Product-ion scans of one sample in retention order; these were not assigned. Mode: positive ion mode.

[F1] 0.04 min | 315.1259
[(151.0642 | 2),(150.0615 | 13),(149.0583 | 100),(106.0332 | 4),(105.0318 | 44)]

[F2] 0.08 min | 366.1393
[(366.1371 | 100),(347.3119 | 10),(306.2746 | 10),(289.9633 | 10),(282.9744 | 11),(257.0946 | 9),(254.9092 | 16),(209.0843 | 16)]

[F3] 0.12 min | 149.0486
[(120.8755 | 14),(119.0088 | 22),(117.0189 | 24),(105.0305 | 100)]

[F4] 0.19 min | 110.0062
[(110.0039 | 67),(105.0003 | 49),(101.0144 | 4),(100.0196 | 27),(96.9853 | 23),(96.0015 | 5),(87.9924 | 9),(86.9898 | 100),(83.0121 | 4),(82.0095 | 49),(77.9962 | 5)]

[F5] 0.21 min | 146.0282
[(130.1395 | 3),(130.0852 | 100),(129.1349 | 19),(128.0205 | 14),(112.1018 | 5),(110.9560 | 5),(103.9718 | 6),(102.9669 | 3),(86.9876 | 5),(84.0773 | 33)]

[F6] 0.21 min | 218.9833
[(218.9817 | 100),(209.9976 | 7),(206.0070 | 11),(200.9686 | 28),(196.8905 | 7),(182.9642 | 13),(176.9750 | 6),(174.9813 | 8),(172.9840 | 12),(149.0446 | 7),(130.0475 | 6),(125.9832 | 10),(90.9735 | 7),(84.9611 | 6)]

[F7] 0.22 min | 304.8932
[(303.1547 | 100),(245.9563 | 6),(237.9045 | 8),(237.1369 | 6),(236.9058 | 14),(214.1229 | 10),(213.1225 | 29),(153.0688 | 7),(148.9340 | 6),(122.9224 | 41),(114.8855 | 6),(112.8921 | 17),(98.9183 | 6),(96.9191 | 6)]

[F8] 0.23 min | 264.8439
[(263.1037 | 6),(248.1139 | 15),(241.9980 | 7),(229.9839 | 9),(219.0383 | 7),(190.9785 | 7),(189.0044 | 13),(162.0431 | 6),(144.0450 | 26),(122.9194 | 6),(122.0676 | 100),(114.8912 | 15),(112.8940 | 25),(91.9772 | 6)]

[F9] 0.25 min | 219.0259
[(219.0296 | 100),(202.1130 | 16),(201.1121 | 16),(201.0856 | 16),(200.1214 | 23),(183.0663 | 15),(172.0977 | 16),(148.0598 | 35),(138.0883 | 15),(118.0842 | 20),(104.0440 | 15),(98.0585 | 17),(90.0477 | 24),(82.9390 | 26)]

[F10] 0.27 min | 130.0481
[(130.0490 | 100),(114.0935 | 7),(114.0337 | 4),(113.0879 | 2),(113.0151 | 5),(112.0830 | 5),(110.0083 | 3),(103.0163 | 3),(102.0507 | 5),(85.0808 | 6),(85.0449 | 2),(84.0776 | 15),(84.0413 | 35),(82.0150 | 6)]

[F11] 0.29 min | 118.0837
[(118.0840 | 100),(101.0576 | 26),(101.0373 | 2),(100.0741 | 12),(99.0507 | 3)]

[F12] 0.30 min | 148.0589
[(148.0592 | 100),(133.0287 | 1),(131.0527 | 4),(131.0277 | 1),(130.0472 | 51),(113.0152 | 1),(104.0495 | 1),(102.0516 | 33),(88.0356 | 4),(85.0429 | 1),(84.0406 | 33)]

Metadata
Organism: Homo sapiens
MS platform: maXis
Clinical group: healthy
Material: feces
Title: DrugMetabolism
Repository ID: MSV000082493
